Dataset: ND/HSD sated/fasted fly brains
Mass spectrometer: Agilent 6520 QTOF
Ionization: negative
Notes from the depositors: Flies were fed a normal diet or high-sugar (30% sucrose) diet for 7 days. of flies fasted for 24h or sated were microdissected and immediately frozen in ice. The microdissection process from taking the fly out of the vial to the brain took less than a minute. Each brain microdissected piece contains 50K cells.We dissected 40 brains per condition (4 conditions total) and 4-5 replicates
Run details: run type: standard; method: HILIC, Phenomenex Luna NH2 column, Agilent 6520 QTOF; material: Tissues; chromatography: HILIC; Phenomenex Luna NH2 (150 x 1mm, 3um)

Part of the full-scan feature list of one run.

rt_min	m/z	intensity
7.35	248.045	5.2e2
7.37	120.039	9.4e2
7.38	209.064	7.5e2
7.40	274.050	5.3e2
7.45	275.106	5.1e2
7.48	325.016	8.9e2
7.50	209.072	5.9e2
7.50	312.898	5.9e2
7.50	196.904	5.2e2
7.53	336.899	1.0e3
7.53	794.005	5.8e2
7.55	958.974	8.6e2
7.55	212.914	6.2e2
7.57	194.904	8.7e2
7.57	129.091	5.7e2
7.57	386.817	5.6e2
7.60	185.154	8.0e2
7.60	116.996	5.7e2
7.60	272.878	5.3e2
7.62	135.971	7.6e2
7.62	271.083	7.5e2
7.63	121.029	8.4e2
7.63	1016.986	6.4e2
7.63	327.009	5.1e2
7.67	112.985	6.5e2
7.67	605.997	5.6e2
7.67	968.999	5.6e2
7.67	268.899	5.6e2
7.67	330.978	5.1e2
7.68	120.038	9.6e2
7.68	706.995	7.1e2
7.70	285.048	8.5e2
7.72	263.046	6.5e2
7.72	390.812	5.5e2
7.72	388.813	5.3e2
7.72	881.029	5.2e2
7.73	261.057	1.0e3
7.73	186.973	1.0e3
7.73	293.890	6.7e2
7.77	256.236	7.2e2
7.77	339.034	7.0e2
7.77	275.107	5.7e2
7.77	175.164	5.1e2
7.78	370.867	6.9e2
7.78	294.891	6.2e2
7.80	212.913	7.8e2
7.83	214.913	9.1e2
7.83	423.088	5.8e2
7.83	225.079	5.4e2
7.85	115.077	1.1e3
7.85	354.850	6.0e2
7.85	286.100	5.3e2
7.87	245.043	1.0e3
7.87	241.214	5.9e2
7.88	293.175	1.2e3
7.92	233.046	8.7e2
7.92	417.070	6.1e2
7.92	248.045	5.7e2
7.93	176.983	6.4e2
7.93	209.932	6.3e2
7.95	313.180	1.1e3
7.95	444.971	5.8e2
7.97	325.016	1.2e3
7.97	233.043	1.0e3
7.97	209.069	9.7e2
7.97	150.939	6.7e2
7.98	138.938	6.2e2
8.00	212.074	6.6e2
8.00	94.980	5.9e2
8.00	291.100	5.2e2
8.02	156.944	1.4e3
8.02	213.962	6.2e2
8.02	152.035	5.1e2
8.05	230.986	6.8e2
8.07	294.889	6.8e2
8.07	354.854	6.0e2
8.08	155.947	1.3e3
8.08	177.041	1.2e3
8.08	235.180	1.0e3
8.08	253.019	9.4e2
8.08	241.216	5.9e2
8.10	119.976	1.4e3
8.12	983.995	1.4e3
8.12	196.905	5.8e2
8.12	709.944	5.7e2
8.12	275.105	5.5e2
8.13	270.880	1.4e3
8.13	1034.991	1.2e3
8.13	261.058	9.6e2
8.13	807.989	8.0e2
8.13	1031.981	8.0e2
8.13	112.985	7.2e2
8.13	209.071	7.1e2
8.13	706.993	6.9e2
8.13	209.936	6.7e2
8.13	271.084	6.4e2
8.13	727.997	5.8e2
8.13	1003.929	5.3e2
8.13	271.163	5.0e2
8.15	135.970	9.2e2
8.15	152.934	5.1e2
8.17	1042.041	9.8e2
8.17	958.972	8.9e2
8.17	284.268	6.2e2
8.18	174.058	6.2e2
8.20	293.892	7.8e2
8.20	130.992	5.8e2
8.20	196.902	5.3e2
8.23	194.937	9.7e2
8.23	248.041	5.6e2
8.23	312.986	5.6e2
8.23	423.090	5.3e2
8.25	194.904	1.1e3
8.25	281.245	5.6e2
8.25	294.885	5.3e2
8.27	691.975	1.4e3
8.27	268.901	6.2e2
8.27	330.981	5.9e2
8.30	336.897	1.1e3
8.30	256.234	7.5e2
8.32	1016.982	6.2e2
8.32	150.937	5.7e2
8.33	212.913	7.0e2
8.33	139.008	6.8e2
8.33	230.990	6.0e2
8.35	245.043	1.1e3
8.35	120.039	9.0e2
8.35	258.921	6.7e2
8.35	881.025	6.3e2
8.37	274.053	6.4e2
8.37	327.012	5.5e2
8.38	261.060	9.4e2
8.38	253.018	7.7e2
8.40	177.040	1.1e3
8.40	135.973	9.2e2
8.40	352.859	7.2e2
8.40	205.159	6.2e2
8.42	214.910	6.0e2
8.43	315.254	1.0e3
8.43	139.004	9.8e2
8.43	227.203	6.4e2
8.43	330.987	5.5e2
8.47	194.906	7.8e2
8.48	115.076	9.0e2
8.48	272.879	7.1e2
8.50	225.079	5.7e2
8.52	212.909	7.4e2
8.52	248.042	6.1e2
8.53	312.900	5.8e2
8.53	124.991	5.4e2
8.55	261.057	9.5e2
8.57	285.046	1.2e3
8.57	281.247	6.8e2
8.57	212.071	6.8e2
8.57	330.980	5.6e2
8.57	312.988	5.6e2
8.57	311.900	5.5e2
8.57	209.933	5.2e2
8.58	212.912	7.8e2
8.58	212.074	7.2e2
8.58	196.904	6.7e2
8.58	294.889	5.7e2
8.58	119.975	5.5e2
8.60	280.983	5.2e2
8.62	366.886	1.0e3
8.62	336.900	8.5e2
8.62	271.086	6.9e2
8.62	286.101	5.3e2
8.63	227.199	9.2e2
8.63	293.892	7.4e2
8.63	121.029	7.2e2
8.63	794.007	5.5e2
8.65	339.032	8.4e2
8.65	706.999	5.5e2
8.67	263.041	7.0e2
8.67	727.990	6.0e2
8.67	388.813	5.6e2
8.68	194.935	9.1e2
8.68	370.868	8.7e2
8.68	126.905	6.2e2
8.72	325.017	1.3e3
8.72	268.153	8.2e2
8.72	293.174	5.8e2
8.75	156.945	1.1e3
8.75	274.883	5.6e2
8.77	150.942	5.8e2
8.77	417.074	5.7e2
8.77	248.044	5.1e2
8.78	227.126	7.8e2
8.78	284.269	6.1e2
8.78	281.251	5.4e2
8.80	239.096	1.2e3
8.80	330.984	6.7e2
8.82	807.994	6.2e2
8.83	706.993	7.4e2
8.83	293.892	6.9e2
8.83	365.886	5.4e2
8.85	287.910	1.0e3
8.85	177.039	9.7e2
8.87	209.068	9.4e2
8.87	253.019	9.1e2
8.87	120.038	8.1e2
8.87	139.005	7.0e2
8.87	137.936	5.5e2
8.88	174.057	5.7e2
8.90	258.918	8.6e2
8.92	881.015	5.4e2
8.93	209.073	6.1e2
8.93	354.852	5.4e2
8.95	133.991	1.2e3
8.97	235.184	6.5e2
8.97	274.051	5.6e2
9.00	261.060	8.4e2
9.02	336.898	9.6e2
9.02	380.976	5.1e2
9.03	881.023	5.9e2
9.05	364.888	1.3e3
9.05	325.018	9.0e2
9.05	330.978	5.7e2
9.07	263.048	5.6e2
9.07	227.127	5.3e2
9.08	194.934	1.0e3
9.08	209.067	8.3e2
9.08	186.971	6.7e2
9.10	261.056	6.9e2
9.12	256.236	8.4e2
9.13	807.994	5.9e2
9.13	1062.018	5.3e2
9.15	285.044	9.1e2
9.17	271.085	7.7e2
9.17	330.984	5.6e2
9.17	211.064	5.2e2
9.20	174.058	5.3e2
9.23	129.092	7.8e2
9.23	199.168	6.2e2
9.25	983.996	1.3e3
9.25	114.926	8.7e2
9.25	391.907	6.8e2
9.25	352.035	5.8e2
9.27	194.937	9.9e2
9.27	199.171	5.8e2
9.27	253.220	5.6e2
9.30	235.181	5.8e2
9.32	984.007	8.4e2
9.40	227.202	8.9e2
9.40	258.923	8.3e2
9.40	214.915	7.2e2
9.42	225.111	9.1e2
9.42	186.973	6.2e2
9.43	176.982	5.1e2
9.45	281.249	6.0e2
9.47	354.855	6.0e2
9.48	235.184	8.6e2
9.48	199.173	5.8e2
9.48	263.047	5.5e2
9.48	245.043	5.3e2
9.50	156.989	5.1e2
9.52	285.047	8.5e2
9.53	212.913	5.4e2
9.55	120.039	7.1e2
9.55	969.003	5.2e2
9.62	245.046	6.6e2
9.65	261.058	7.6e2
9.67	194.938	1.2e3
9.67	194.903	6.3e2
9.67	794.008	5.0e2
9.68	253.021	9.3e2
9.68	958.971	6.6e2
9.68	807.994	6.6e2
9.68	1042.036	5.2e2
9.70	275.106	5.3e2
9.70	196.902	5.2e2
9.72	287.911	1.1e3
9.75	258.920	7.8e2
9.75	312.986	5.8e2
9.75	129.092	5.6e2
9.75	134.972	5.5e2
9.77	115.077	9.3e2
9.77	120.040	5.9e2
9.77	209.072	5.1e2
9.78	285.046	1.2e3
9.78	983.994	9.5e2
9.78	293.890	7.0e2
9.78	263.046	6.5e2
9.78	605.996	5.7e2
9.80	227.203	5.7e2
9.80	211.061	5.4e2
9.82	313.930	6.0e2
9.83	881.018	5.2e2
9.85	176.984	7.3e2
9.85	807.982	5.5e2
9.87	110.976	5.2e2
9.88	245.045	6.3e2
9.88	388.813	5.2e2
9.88	281.246	5.2e2
9.90	227.200	6.7e2
9.92	209.067	9.1e2
9.92	199.169	6.9e2
9.93	196.905	6.4e2
9.95	339.037	8.1e2
9.95	135.970	6.6e2
9.95	289.908	6.5e2
9.97	227.201	8.1e2
9.97	119.975	6.2e2
9.98	209.936	5.6e2
10.00	214.912	1.1e3
10.00	261.055	6.3e2
10.00	138.940	6.2e2
10.00	176.928	5.2e2
10.03	186.973	9.0e2
10.03	248.043	6.5e2
10.03	274.050	6.0e2
10.03	194.902	5.9e2
10.03	1042.045	5.3e2
10.08	366.886	9.9e2
10.08	352.857	9.1e2
10.08	339.032	8.1e2
10.08	263.048	5.3e2
10.10	176.982	8.0e2
10.10	245.044	7.5e2
10.10	196.904	6.4e2
10.10	313.928	5.5e2
10.10	354.856	5.1e2
10.12	177.042	1.0e3
10.12	370.867	9.8e2
10.12	253.018	9.5e2
10.12	261.058	8.0e2
10.12	150.939	7.5e2
10.12	173.076	5.8e2
10.12	289.909	5.6e2
10.12	225.079	5.5e2
10.12	402.993	5.4e2
10.12	423.091	5.3e2
10.13	270.883	1.4e3
10.13	983.995	9.9e2
10.13	214.916	7.3e2
10.13	274.881	7.0e2
10.13	294.890	6.0e2
10.13	346.876	5.9e2
10.13	274.053	5.5e2
10.17	135.971	9.9e2
10.17	807.989	5.7e2
10.18	341.030	5.6e2
10.18	330.981	5.4e2
10.20	194.938	1.2e3
10.20	120.038	8.8e2
10.22	192.068	5.6e2
10.25	129.093	5.1e2
10.27	339.034	9.5e2
10.27	268.900	7.0e2
10.27	275.108	6.9e2
10.27	284.267	5.3e2
10.28	327.014	1.1e3
10.28	114.924	8.0e2
10.32	253.020	7.9e2
10.32	256.236	6.7e2
10.32	212.911	6.6e2
10.33	293.890	7.1e2
10.35	156.948	1.4e3
10.35	997.021	7.6e2
10.37	214.916	7.9e2
10.37	138.940	7.2e2
10.37	354.853	5.9e2
10.38	1031.979	6.0e2
10.40	402.996	5.4e2
10.42	174.058	5.5e2
10.42	241.217	5.3e2
10.43	366.885	9.5e2
10.43	112.985	6.3e2
10.43	122.970	5.4e2
10.45	194.937	9.3e2
10.45	217.071	9.2e2
10.45	311.900	5.1e2
10.47	233.045	9.0e2
10.47	235.181	8.3e2
10.48	228.160	8.7e2
10.48	245.044	7.1e2
10.48	209.067	6.9e2
10.48	294.891	6.0e2
10.50	196.901	6.8e2
10.52	370.864	7.7e2
10.53	354.853	5.3e2
10.55	209.071	8.6e2
10.55	261.058	6.7e2
10.55	258.919	6.1e2
10.57	214.913	7.4e2
10.57	248.044	5.2e2
10.58	227.201	6.3e2
10.60	178.967	1.2e3
10.62	177.043	1.0e3
10.62	138.943	8.2e2
10.63	186.975	5.3e2
10.65	249.032	1.3e3
10.65	217.072	8.6e2
10.65	150.941	6.0e2
10.65	112.984	5.4e2
10.67	176.981	6.6e2
10.68	116.960	1.3e3
10.68	370.868	8.3e2
10.72	193.054	1.1e3
